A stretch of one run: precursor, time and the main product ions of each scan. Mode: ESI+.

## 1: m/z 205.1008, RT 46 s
105.9348:57 106.0667:60 114.9729:65 115.0528:62 117.0584:65 118.0676:92 132.0798:106 142.0659:155 145.0839:57 146.0610:356 147.0641:65 155.0574:57 159.0879:144 170.0611:109 188.0707:999 188.1232:60 189.0736:220 190.0795:62

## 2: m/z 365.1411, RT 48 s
184.1026:916 185.1237:999 211.0919:832 321.1780:999 327.1810:791

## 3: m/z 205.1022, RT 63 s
91.0534:76 109.0668:52 115.0550:165 117.0565:54 118.0659:155 130.0659:160 136.9551:52 141.1018:52 142.0639:74 142.9666:54 143.0730:109 144.0431:54 146.0587:220 159.0997:84 163.9458:54 170.0621:72 188.0698:999 189.0739:99

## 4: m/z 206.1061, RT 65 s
91.0516:85 115.0551:255 117.0585:62 118.0657:108 127.0526:62 130.0715:68 142.0655:99 143.0735:136 144.0805:94 146.0613:446 147.0615:111 153.0538:77 159.0902:111 170.0639:105 181.9535:71 188.0694:999 189.0739:190 190.0357:65

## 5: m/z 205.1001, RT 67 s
91.0572:63 115.0532:96 116.0586:50 117.0576:78 118.0649:53 128.0561:33 130.0637:67 131.0719:50 132.0826:66 142.0654:49 143.0739:69 144.0802:90 146.0609:218 147.0658:69 159.0931:47 170.0564:36 188.0701:999 189.0734:111

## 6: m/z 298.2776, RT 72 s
103.0762:116 104.0778:76 109.1015:122 144.0480:70 145.1285:73 164.1132:70 173.1563:86 177.1689:67 187.1743:67 193.1619:70 222.2348:70 239.2361:156 240.2436:116 257.2474:999 258.2499:345 275.2560:406 276.2652:98 281.1401:76

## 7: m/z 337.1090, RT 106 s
127.1108:71 137.0622:74 155.9772:65 165.1692:65 205.0751:68 299.2950:68 321.1030:71 321.1707:61 335.1281:42 335.1802:68 337.1063:999

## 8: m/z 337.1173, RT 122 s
142.9832:446 147.1014:446 177.0074:404 184.0782:510 190.1123:404 197.0356:404 204.0117:404 233.0688:489 267.0241:510 279.2065:425 293.1223:510 299.1093:446 311.1841:638 331.2317:404 335.1225:361 335.1594:999

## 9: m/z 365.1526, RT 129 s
88.9692:799 115.0497:879 120.0829:799 121.0390:839 131.9734:879 167.0686:759 168.0022:759 207.0873:839 235.0582:839 243.0983:640 249.1191:839 261.2182:839 299.0957:799 301.1036:879 303.0767:959 343.1400:839 345.1612:999 363.1745:640

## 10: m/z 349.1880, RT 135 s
119.1240:157 125.0593:207 131.0523:178 139.0432:164 149.0927:143 151.0973:185 171.0749:150 185.0795:999 186.0825:178 211.0755:328 212.0773:150 246.0534:150 265.0674:143 267.1608:143 293.1395:150 311.1598:178 317.1679:171 323.8236:150

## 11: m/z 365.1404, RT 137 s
111.0650:39 120.0763:39 143.1021:58 154.1354:50 187.0845:42 214.0542:46 243.0955:85 300.1452:54 311.1526:39 333.6931:42 342.1757:42 345.2386:39 349.1394:39 350.1469:46 363.1606:44 365.1366:999

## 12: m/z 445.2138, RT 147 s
98.9265:55 111.0399:60 123.0790:57 145.1073:60 147.0798:98 155.0872:84 155.1070:55 181.1070:65 190.0905:57 193.0900:62 211.1106:81 217.1218:160 247.1312:165 265.1427:999 266.1440:227 334.7219:65 343.2248:72 417.8138:60

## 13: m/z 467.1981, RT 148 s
117.0693:523 145.0494:571 151.0391:999 153.1250:571 171.0280:547 195.0842:500 197.0189:666 212.0982:666 256.1276:523 288.0287:619 297.0704:523 303.0523:643 313.1055:523 357.1044:523 407.1821:523 425.1031:547 433.1602:714 465.2440:880

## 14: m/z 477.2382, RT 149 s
115.0411:200 122.9229:191 130.1094:174 133.0460:174 133.0863:243 165.0696:191 177.1125:426 221.1354:182 233.0749:200 242.0684:191 251.1376:339 297.1218:243 310.2029:226 315.1140:330 346.1739:191 380.1301:191 415.0629:200 459.2795:999

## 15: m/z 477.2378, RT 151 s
115.0382:97 124.0541:63 131.0477:63 133.0849:110 134.0899:68 135.0401:58 151.0405:61 177.1119:122 181.0461:95 233.0780:83 233.1196:73 245.0844:85 326.1100:66 459.2799:290 460.2853:80 475.1229:136 475.3275:85 477.2315:999

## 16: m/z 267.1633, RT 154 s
111.0148:226 116.0617:274 131.0569:250 135.1187:285 140.0577:345 141.0736:333 149.0966:250 152.0592:238 164.0342:274 219.1035:285 239.2373:285 245.0316:309 246.0285:262 249.1110:999 250.1157:345 253.0855:262 265.1024:250 265.1442:857

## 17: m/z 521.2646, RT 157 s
133.0869:187 134.0899:66 154.0737:69 177.1163:152 210.1166:66 262.0929:69 265.1701:135 307.1606:80 416.2547:77 459.2753:69 461.2232:63 480.4889:69 498.4990:69 503.3059:431 504.3012:172 505.3164:80 519.1488:112 521.2571:999

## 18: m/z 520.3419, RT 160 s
133.0858:480 141.0736:94 166.0648:98 177.1130:118 179.1299:106 221.1377:197 236.9641:94 265.1499:94 267.0926:98 325.1327:126 327.1989:126 355.0825:94 369.1671:98 501.0030:94 503.3048:999 504.3098:299 507.4930:145 508.5115:102

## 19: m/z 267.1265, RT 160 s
92.9950:50 116.0653:52 128.0633:132 129.0711:52 131.0478:63 141.0739:78 144.0564:65 161.0625:95 171.0436:72 199.0726:58 204.0770:71 217.0872:69 219.1028:59 231.1040:59 249.1127:999 250.1165:126 251.1162:82 265.1404:106

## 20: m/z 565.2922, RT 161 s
133.0857:77 134.0922:79 153.0587:49 177.1115:154 178.1162:54 181.0535:96 221.1385:45 253.1171:45 365.1380:45 418.1349:51 508.0003:45 535.9922:51 545.3042:64 547.3324:343 548.3417:75 562.3088:49 563.1404:49 565.2839:999

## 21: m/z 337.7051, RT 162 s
144.0479:191 156.1461:191 171.0020:154 171.0384:169 185.1073:206 188.1029:154 219.1218:184 254.1429:162 266.1785:184 296.1699:198 307.1780:154 318.1954:169 327.1690:308 328.1741:176 329.1889:999 330.1941:169 331.1775:169 335.6572:213

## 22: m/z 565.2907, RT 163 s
125.0592:98 135.0886:110 177.1120:136 221.1311:148 265.1517:87 265.1733:87 281.2701:91 283.1704:95 309.1899:144 338.1204:91 366.1973:95 399.2498:95 424.0627:91 545.3044:98 547.3339:999 548.3342:261 563.1771:95 563.2709:102

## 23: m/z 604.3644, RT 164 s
99.0452:90 155.0699:137 173.0804:90 177.1127:108 243.1307:87 265.1630:126 293.1388:119 305.1327:162 307.1622:155 337.1013:187 365.1343:198 366.1443:90 386.6703:97 423.1094:97 587.3272:999 588.3236:94 589.3397:170 591.3578:281

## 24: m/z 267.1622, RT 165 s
95.0868:275 115.0667:262 120.0829:474 130.0664:250 147.9805:237 149.1364:250 173.0883:250 191.1088:312 203.0719:287 205.1265:287 217.0872:399 225.1548:424 249.0344:275 249.1122:999 250.1188:362 253.9243:250 265.1065:424 265.1407:437

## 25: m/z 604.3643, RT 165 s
111.0462:96 113.0560:104 133.0858:366 215.0473:117 221.1389:104 371.2312:104 374.1305:96 393.2108:112 441.1567:112 449.2613:100 489.0686:100 568.9380:100 576.8564:108 587.3318:999 588.3329:483 589.3399:246 590.3301:133 591.3570:362

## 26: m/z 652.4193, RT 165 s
133.0884:97 155.0667:82 221.1403:135 307.1502:131 337.1066:415 338.1035:131 376.0827:86 484.9751:94 493.0646:146 499.1667:94 592.3684:97 618.5884:94 635.3813:277 636.3984:146 637.4031:86 649.3865:161 650.3840:123 652.4111:999

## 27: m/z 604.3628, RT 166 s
111.0462:105 125.0615:66 131.0694:45 133.0867:137 175.0976:55 177.1133:66 206.0472:45 305.1577:96 349.1830:52 393.2068:57 423.1993:59 543.2974:55 570.3266:46 587.3276:999 588.3270:235 589.3314:61 591.3583:157 604.3542:798

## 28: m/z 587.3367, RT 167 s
133.0884:814 139.1345:314 155.0500:314 177.1104:528 195.1215:571 221.1384:999 239.1470:314 261.1378:486 262.1315:314 277.0869:357 283.1749:486 287.1517:314 305.1584:985 331.1791:443 349.1869:500 448.1663:386 499.2805:443 585.2909:585

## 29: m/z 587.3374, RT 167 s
99.0431:277 117.0908:197 133.0852:685 155.0691:357 173.0803:190 177.1118:999 243.1264:270 337.1084:255 349.1834:306 350.1915:226 377.2091:190 379.1732:182 393.2122:241 437.2457:306 443.2008:190 455.2491:430 456.2523:241 585.2897:496

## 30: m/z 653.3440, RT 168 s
114.9451:36 118.0696:43 133.0888:72 151.0581:40 177.1079:36 180.9999:40 202.0598:36 211.1033:36 221.1372:41 280.1707:38 310.1189:38 337.1062:77 497.0677:43 510.1578:51 633.3562:49 635.3823:209 636.3890:77 653.3350:999

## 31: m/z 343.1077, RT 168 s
105.0352:171 123.0045:126 127.0354:120 137.0566:104 140.0459:78 145.0496:76 153.0571:78 155.0982:115 163.0761:473 164.0795:126 181.0499:999 182.0529:165 185.1191:134 199.0564:112 209.0603:70 313.1090:70 325.0898:106 326.0994:70

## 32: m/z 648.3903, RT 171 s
97.0646:73 99.0431:117 125.0614:111 133.0863:187 159.0763:76 175.0975:73 212.0490:70 221.1344:107 253.9939:73 336.1381:79 437.2542:155 452.7654:76 561.5404:73 576.9515:82 631.3527:999 632.3558:262 633.3545:152 635.3852:183

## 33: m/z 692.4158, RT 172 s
159.9778:113 179.1059:113 221.1425:124 255.1009:134 256.9619:134 258.0594:124 297.0156:134 371.2211:145 404.2108:124 406.0956:124 411.1997:118 631.3489:134 675.3815:494 676.3812:183 677.3913:161 679.4053:333 680.4124:129 692.4061:999

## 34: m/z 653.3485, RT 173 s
104.9456:176 133.0870:280 171.0878:168 177.1133:160 181.0549:312 192.9921:176 233.0748:160 247.1022:168 313.0949:184 367.2098:248 415.2410:176 475.1086:168 572.7139:168 618.3737:184 633.3661:360 635.3832:999 636.3775:240 650.3836:248

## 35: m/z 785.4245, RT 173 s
157.1314:599 182.0526:599 213.1244:571 226.9510:657 236.1352:628 317.0650:657 454.2557:542 530.6750:628 532.6096:599 645.1031:542 654.3388:457 687.6697:571 704.1852:571 758.3309:599 764.4343:428 781.4472:628 782.4685:999 783.4713:971

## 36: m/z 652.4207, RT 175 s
133.0840:142 151.0517:87 177.1126:179 177.1396:91 181.0506:128 265.1617:135 283.2238:91 337.1095:109 339.2361:91 351.1779:131 353.2132:120 369.2149:87 441.2683:120 493.1410:87 635.3832:558 636.3894:215 637.4025:95 652.4110:999

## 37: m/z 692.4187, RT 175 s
111.0439:120 133.0854:110 177.0285:84 177.1118:195 236.1137:81 250.1177:84 259.0887:75 265.1647:84 305.1652:140 349.1833:78 370.2370:78 393.2109:182 497.7946:97 609.3265:81 675.3798:999 676.3839:464 677.3756:123 679.4037:311

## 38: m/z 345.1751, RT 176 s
105.0331:106 131.0704:78 137.0630:140 160.0481:75 163.0751:476 164.0830:156 166.0953:78 181.0502:87 182.0606:75 185.1146:999 186.1207:174 197.0997:72 216.1184:75 221.1126:72 232.1075:72 256.0988:75 292.1937:75 309.2037:96

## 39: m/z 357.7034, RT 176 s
111.0481:144 133.0860:223 163.0768:409 185.1180:147 219.1225:211 230.1192:150 252.1291:188 274.1481:140 307.1708:134 327.1759:147 338.1951:476 338.6976:255 340.2065:198 346.7022:195 349.1851:999 349.6855:759 350.1884:144 351.2021:166

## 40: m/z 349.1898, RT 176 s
133.0866:202 185.1140:999 208.0982:310 219.1269:195 230.1122:205 235.1006:99 243.1211:122 252.1238:144 261.1376:99 265.1624:138 283.1760:208 305.1475:118 338.1878:317 338.6953:320 340.2055:208 340.7134:138 347.1778:122 349.1850:477

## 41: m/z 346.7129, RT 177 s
106.0380:73 133.0860:146 154.1328:76 155.0682:70 163.0733:112 185.1146:999 186.1162:98 227.0596:87 241.1363:101 243.1594:70 252.1283:112 263.1494:118 285.1605:79 338.1952:303 338.6959:171 340.2074:199 345.1579:84 346.7103:79

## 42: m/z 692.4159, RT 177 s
99.0452:164 126.0795:216 133.0846:283 163.1390:157 217.1033:179 342.1719:157 343.0956:157 351.0961:157 353.2227:164 365.1464:283 383.2061:164 429.1667:186 433.1422:172 445.1802:194 499.2596:164 675.3793:999 676.3814:425 679.4133:306

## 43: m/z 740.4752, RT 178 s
133.0856:185 177.1141:133 224.1236:133 234.0806:133 265.1885:133 367.1412:139 465.1295:139 482.2596:185 501.1583:133 555.1393:156 567.1370:133 607.3016:133 719.4145:254 723.4408:271 724.4375:167 736.4332:312 737.4376:999 738.4319:329

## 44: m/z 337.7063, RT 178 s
133.0868:322 144.0755:80 177.1117:167 188.1030:212 199.1266:117 210.1134:70 221.1381:162 232.1295:164 254.1471:63 265.1676:87 276.1551:96 318.1939:240 318.6964:118 326.7062:139 329.1869:999 329.6910:346 330.1884:143 335.1811:73

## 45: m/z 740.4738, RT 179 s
112.0898:89 177.1168:129 179.1191:85 261.1281:137 349.1760:97 394.2323:105 481.5308:109 612.1864:101 640.1238:89 719.4059:105 720.4086:334 721.4146:161 723.4351:101 724.4327:133 736.4375:282 737.4342:576 738.4419:218 740.4642:999

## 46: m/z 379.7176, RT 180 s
133.0881:123 230.1142:161 248.1398:423 252.1235:88 263.1472:99 274.1373:112 318.1594:82 347.1648:79 349.1870:108 360.2029:326 360.7082:130 362.2234:155 368.7198:220 369.2166:150 370.7321:141 371.1987:999 371.6994:303 373.2136:167

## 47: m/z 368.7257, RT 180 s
133.0867:256 177.1127:171 209.1542:99 230.1136:134 241.1369:125 274.1403:104 285.1623:102 307.1744:120 316.1798:147 331.1759:91 349.1925:150 360.2063:999 360.7069:385 361.2130:144 362.2177:203 366.1413:99 367.1721:190 367.2052:248

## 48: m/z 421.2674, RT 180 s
167.0697:190 173.0607:437 190.0634:143 203.0719:181 205.0862:914 217.0862:377 218.0881:161 235.0962:446 247.0991:203 265.1077:999 315.0862:221 323.1296:147 330.1107:194 383.1455:190 401.1573:519 412.7422:415 413.2442:154 415.2242:319

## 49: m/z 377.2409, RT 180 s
133.0862:156 137.0575:75 177.0896:101 189.1066:77 193.0862:82 230.1127:111 248.1376:157 296.1559:108 360.2064:434 360.7082:199 361.2085:77 362.2236:114 368.7209:527 369.2234:235 370.7348:96 371.1976:999 371.7003:247 377.2355:80

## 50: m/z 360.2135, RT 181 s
133.0856:698 144.0759:268 163.0762:885 164.0784:325 177.1123:881 197.1099:227 210.1170:260 219.1242:483 221.1354:232 241.1359:349 263.1485:394 338.1883:272 340.7107:240 341.2227:207 349.1852:240 351.2010:999 351.7031:333 352.2052:256

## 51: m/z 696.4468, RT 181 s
177.1145:129 195.0925:97 207.0643:86 217.1309:101 221.1355:119 223.1543:86 309.1909:108 367.2136:90 384.1797:104 403.2094:93 408.2056:101 600.7117:93 676.3721:158 679.4156:999 680.4152:460 692.3646:90 693.4113:212 694.4529:97

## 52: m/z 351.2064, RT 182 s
133.0858:387 144.0786:204 155.0995:208 166.0868:225 177.1107:296 188.1032:475 199.1254:146 210.1173:200 221.1427:204 232.1283:271 243.1490:137 307.1763:137 318.1934:183 329.1831:175 340.2095:999 340.7109:633 341.2171:246 348.7230:204

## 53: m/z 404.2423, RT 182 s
99.0431:235 133.0859:535 177.1111:289 197.1081:273 227.0588:273 232.1266:306 254.1413:229 277.0933:240 318.1704:240 393.2113:999 393.7138:628 395.2257:933 395.7281:464 396.2219:224 401.1801:289 401.7240:327 402.1340:235 402.1758:246

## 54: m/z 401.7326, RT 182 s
99.0446:115 211.0935:244 212.0981:126 217.1079:129 382.2174:207 382.7177:121 384.2395:144 384.7357:176 391.1936:142 391.2357:260 392.7479:286 393.2096:999 393.2501:134 393.7133:289 394.2144:155 395.2277:446 395.7247:142 399.2384:121

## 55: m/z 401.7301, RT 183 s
133.0856:162 211.0940:101 219.1225:77 241.1336:77 263.1463:76 305.1524:74 382.2176:334 382.7215:288 384.2344:84 390.7355:195 391.2347:153 391.7371:74 392.7506:239 393.2119:999 393.7112:381 395.2264:273 395.7246:145 399.1989:69

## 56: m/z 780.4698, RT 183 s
95.0518:35 111.0440:48 177.0497:32 226.0325:35 261.1409:33 263.1076:33 291.1616:36 305.1656:38 306.1578:42 381.2239:39 394.7574:33 449.1598:36 460.0837:39 477.2648:39 763.4304:197 764.4371:75 765.4305:46 780.4595:999

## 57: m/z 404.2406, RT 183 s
99.0458:89 133.0859:273 177.1112:156 252.1234:154 263.1480:132 285.1629:94 349.1786:85 384.2377:114 391.1956:172 392.7573:110 393.2095:999 393.7138:637 394.2130:264 395.2278:416 395.7248:188 401.1795:127 401.7151:183 402.2189:105

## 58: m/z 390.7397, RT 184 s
111.0447:110 133.0862:266 175.0967:79 177.1128:242 219.1223:86 230.1149:117 241.1369:109 252.1254:115 263.1519:156 274.1402:147 285.1605:207 331.1753:76 360.2055:90 382.2202:999 382.7219:534 383.2234:131 384.2340:152 384.7381:84

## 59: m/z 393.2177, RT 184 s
133.0857:501 155.0711:149 177.1124:201 219.1222:167 230.1146:237 241.1375:130 263.1478:190 285.1662:227 296.1550:183 349.1879:284 375.2002:138 382.2207:999 382.7204:376 383.2199:159 384.2328:347 390.7330:222 391.1928:138 391.2334:331

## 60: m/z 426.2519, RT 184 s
129.0525:245 133.0832:490 137.0388:236 161.0659:236 166.0980:264 218.1164:245 227.1398:254 233.0657:311 241.1361:405 263.1508:339 285.1587:330 289.1736:254 307.1791:358 409.2160:292 415.2213:688 415.7233:999 423.7327:481 424.2307:367

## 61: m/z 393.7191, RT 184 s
133.0861:999 177.1100:613 221.1354:277 232.1288:233 241.1418:284 243.1503:233 252.1281:386 274.1428:314 287.1487:248 296.1517:284 375.1966:306 382.2173:386 382.7164:394 383.2243:314 384.2405:554 390.7356:226 391.1956:627 391.2352:386

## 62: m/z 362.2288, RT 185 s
105.0348:116 133.0869:848 146.0917:250 155.0996:304 163.0768:523 164.0748:127 164.1054:185 177.1121:999 178.1162:133 195.1233:144 199.1245:561 221.1378:506 243.1501:373 309.1910:123 318.1953:175 340.7110:168 353.2130:120 360.1715:144

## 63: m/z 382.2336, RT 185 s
133.0860:139 134.0913:55 166.0907:60 177.1098:111 188.1042:65 199.1270:120 219.1226:72 232.1290:76 254.1414:92 285.1621:56 362.2219:70 362.7242:132 370.7323:66 371.2355:186 371.7433:70 373.2139:999 373.7142:442 374.2160:98

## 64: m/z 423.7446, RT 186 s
111.0426:218 133.0872:188 177.1129:245 230.1128:178 241.1379:154 285.1586:158 404.7389:178 406.2433:148 412.7455:302 413.2463:174 413.7500:134 414.7611:319 415.2237:999 415.7245:700 416.2275:218 417.2384:396 417.7425:218 423.7389:597

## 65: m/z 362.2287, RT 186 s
124.0803:243 133.0870:995 146.0940:168 155.0998:408 163.0760:468 177.1117:744 195.1217:138 199.1257:715 221.1394:509 222.1425:153 243.1525:569 265.1634:228 266.1672:135 283.1796:123 325.2003:138 326.2357:191 340.2121:344 362.2238:999

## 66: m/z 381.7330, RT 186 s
133.0854:167 155.1006:106 177.1143:184 188.1030:114 221.1377:126 232.1299:126 243.1492:103 265.1666:103 276.1563:100 362.2207:223 362.7260:148 363.2282:128 370.7358:447 371.2363:106 373.2143:999 373.7142:455 374.2145:134 380.2202:112

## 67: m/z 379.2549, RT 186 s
133.0866:168 221.1418:113 232.1306:139 249.1222:87 276.1540:142 287.1818:97 321.1292:113 353.2099:84 362.2227:517 362.7298:184 363.2236:149 370.7376:239 371.1978:91 371.2340:139 371.6932:197 373.2147:999 373.7149:278 377.2041:129

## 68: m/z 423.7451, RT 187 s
133.0866:196 177.1133:139 219.1256:104 233.0672:113 263.1502:174 285.1629:141 391.1897:122 404.7359:184 406.2514:134 412.7465:219 413.2452:127 413.7433:113 414.7622:474 415.2235:999 415.7271:481 416.2263:420 417.2418:302 421.7571:139

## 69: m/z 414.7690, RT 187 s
133.0850:999 144.0757:170 221.1417:166 241.1383:163 261.1200:163 263.1523:265 265.1659:163 285.1694:163 296.1561:174 360.2107:182 392.1862:170 404.2326:409 404.7356:503 406.2488:651 406.7515:178 412.7479:662 413.2478:185 414.7646:360

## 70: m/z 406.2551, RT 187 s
133.0860:438 155.0996:154 177.1133:214 199.1254:227 219.1251:145 221.1370:271 241.1346:173 243.1527:170 261.1340:132 263.1487:265 266.1705:126 285.1621:142 307.1744:189 329.6904:139 393.2185:142 395.2231:296 404.2311:999 404.7335:350

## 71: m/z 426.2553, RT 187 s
133.0865:229 177.1110:130 230.1124:103 261.1346:132 263.1513:156 274.1448:113 296.1576:181 307.1766:113 391.1888:130 393.2124:137 415.2234:999 415.7258:623 416.2278:149 417.2419:368 417.7392:171 423.2068:166 423.7331:460 424.2401:291

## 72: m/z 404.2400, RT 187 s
133.0866:999 177.1126:751 188.1040:313 197.1102:334 210.1180:327 219.1232:510 221.1370:341 239.1461:288 241.1352:564 263.1490:877 285.1627:428 307.1741:539 327.2032:324 360.2068:280 382.2175:291 384.2370:262 395.2285:848 395.7278:298

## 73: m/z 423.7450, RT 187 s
133.0877:89 177.1105:93 263.1454:56 340.1801:74 349.1862:68 393.2068:68 404.2328:231 404.7328:115 405.2332:68 412.7481:189 413.2469:182 413.7495:104 414.7651:82 415.2255:999 415.7277:337 416.2264:104 417.2411:127 421.7547:55

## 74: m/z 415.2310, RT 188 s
133.0867:426 177.1143:202 188.1026:147 252.1276:138 274.1406:189 276.1572:141 340.1793:141 349.1848:182 351.2018:147 391.1928:179 393.2076:182 404.2326:999 404.7326:320 405.2383:240 406.2505:307 406.7507:199 412.7460:455 413.2420:314

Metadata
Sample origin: Homo sapiens
MS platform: maXis
Sample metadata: material: skin swab
Study: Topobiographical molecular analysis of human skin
